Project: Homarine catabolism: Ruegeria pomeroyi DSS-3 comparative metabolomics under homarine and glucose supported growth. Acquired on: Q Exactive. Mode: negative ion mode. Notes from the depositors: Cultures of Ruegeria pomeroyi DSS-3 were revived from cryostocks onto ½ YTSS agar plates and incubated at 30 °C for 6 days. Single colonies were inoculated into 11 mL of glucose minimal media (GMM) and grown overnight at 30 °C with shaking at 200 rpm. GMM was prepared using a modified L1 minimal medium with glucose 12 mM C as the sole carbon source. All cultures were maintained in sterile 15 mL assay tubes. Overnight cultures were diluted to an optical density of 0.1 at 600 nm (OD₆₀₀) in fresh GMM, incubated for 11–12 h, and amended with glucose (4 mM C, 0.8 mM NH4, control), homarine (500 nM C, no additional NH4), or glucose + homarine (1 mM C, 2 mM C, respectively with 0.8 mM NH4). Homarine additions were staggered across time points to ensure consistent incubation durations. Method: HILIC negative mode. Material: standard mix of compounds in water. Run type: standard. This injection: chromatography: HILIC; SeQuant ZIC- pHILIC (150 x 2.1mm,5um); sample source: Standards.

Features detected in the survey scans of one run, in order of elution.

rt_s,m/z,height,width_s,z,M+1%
133,166.957,4.3e4,6,-,-
133,332.136,4.3e4,6,-,-
134,154.993,1.8e5,4,-,-
134,121.028,1.7e5,5,-,-
134,188.092,6.7e4,15,-,-
134,310.633,6.4e4,5,-,-
134,337.089,5.0e4,7,-,-
134,122.966,4.8e4,27,-,-
134,206.046,4.5e4,30,-,-
134,188.939,4.0e4,15,-,-
134,123.019,4.0e4,10,-,-
135,96.959,6.4e4,27,-,-
135,88.987,5.2e4,27,-,-
136,100.945,2.1e5,43,-,-
136,112.039,9.5e4,6,-,-
136,61.017,7.3e4,12,-,-
136,146.965,5.8e4,21,-,-
136,90.970,4.8e4,26,-,-
136,61.009,4.2e4,9,-,-
136,61.005,3.8e4,19,-,-
137,318.032,1.1e5,7,-,-
137,206.041,1.0e5,7,-,-
137,61.027,4.8e4,12,-,-
137,114.935,4.3e4,13,-,-
137,121.003,3.7e4,5,-,-
138,166.048,1.9e5,7,-,-
138,100.076,1.6e5,7,-,-
138,243.992,1.2e5,7,-,-
138,311.123,8.3e4,5,-,-
138,145.063,7.6e4,5,-,-
138,118.926,4.8e4,15,-,-
138,226.934,4.6e4,11,-,-
138,235.953,3.7e4,22,-,-
139,229.044,7.3e4,8,-,-
139,187.062,6.8e4,10,-,-
139,90.009,5.7e4,18,-,-
139,129.029,5.4e4,10,-,-
140,118.040,1.2e5,16,-,-
140,175.062,8.6e4,11,-,-
140,160.051,5.3e4,6,-,-
140,190.073,4.8e4,8,-,-
140,119.024,4.3e4,10,-,-
140,138.030,4.0e4,13,-,-
141,182.012,5.0e4,14,-,-
141,172.062,4.3e4,8,-,-
141,185.082,4.2e4,16,-,-
141,161.046,4.0e4,16,-,-
141,123.901,3.8e4,16,-,-
142,61.015,7.3e4,17,-,-
142,179.996,6.6e4,39,-,-
143,80.011,5.9e4,70,-,-
143,74.993,4.9e4,19,-,-
144,72.992,4.8e4,13,-,-
144,84.019,4.5e4,8,-,-
144,107.037,4.3e4,14,-,-
144,89.013,3.7e4,9,-,-
145,228.070,3.9e4,15,-,-
146,87.044,2.0e5,166,-,-
146,61.016,6.1e4,6,-,-
146,61.037,4.5e4,10,-,-
146,272.883,5.9e4,47,-,-
146,115.006,4.5e4,59,-,-
146,116.034,3.7e4,8,-,-
147,134.046,4.9e4,42,-,-
147,61.004,4.5e4,11,-,-
148,214.081,1.4e5,13,-,-
148,171.102,5.1e4,62,-,-
149,201.088,1.3e5,15,-,-
149,61.017,8.9e4,4,-,-
149,162.078,7.4e4,8,-,-
149,374.955,6.1e4,20,-,-
150,145.051,3.3e5,18,-,-
150,120.056,2.9e5,14,-,-
150,92.024,2.6e5,19,-,-
150,136.051,2.4e5,8,-,-
150,121.051,2.2e5,8,-,-
150,110.035,2.0e5,10,-,-
150,148.051,2.0e5,19,-,-
150,163.062,1.9e5,7,-,-
150,171.067,1.8e5,7,-,-
150,133.051,1.8e5,19,-,-
150,131.035,1.7e5,7,-,-
150,118.040,1.5e5,7,-,-
150,66.008,1.5e5,5,-,-
150,157.051,1.5e5,7,-,-
150,147.067,1.5e5,18,-,-
150,122.035,1.4e5,9,-,-
150,124.050,1.4e5,15,-,-
150,107.024,1.4e5,19,-,-
150,186.078,1.3e5,19,-,-
150,173.082,1.0e5,8,-,-
150,144.056,9.9e4,6,-,-
150,134.071,9.4e4,5,-,-
150,67.029,7.8e4,19,-,-
150,198.078,7.7e4,7,-,-
150,172.062,7.7e4,6,-,-
150,149.046,6.5e4,52,-,-
150,334.100,6.0e4,28,-,-
150,135.030,5.1e4,9,-,-
150,173.046,5.1e4,15,-,-
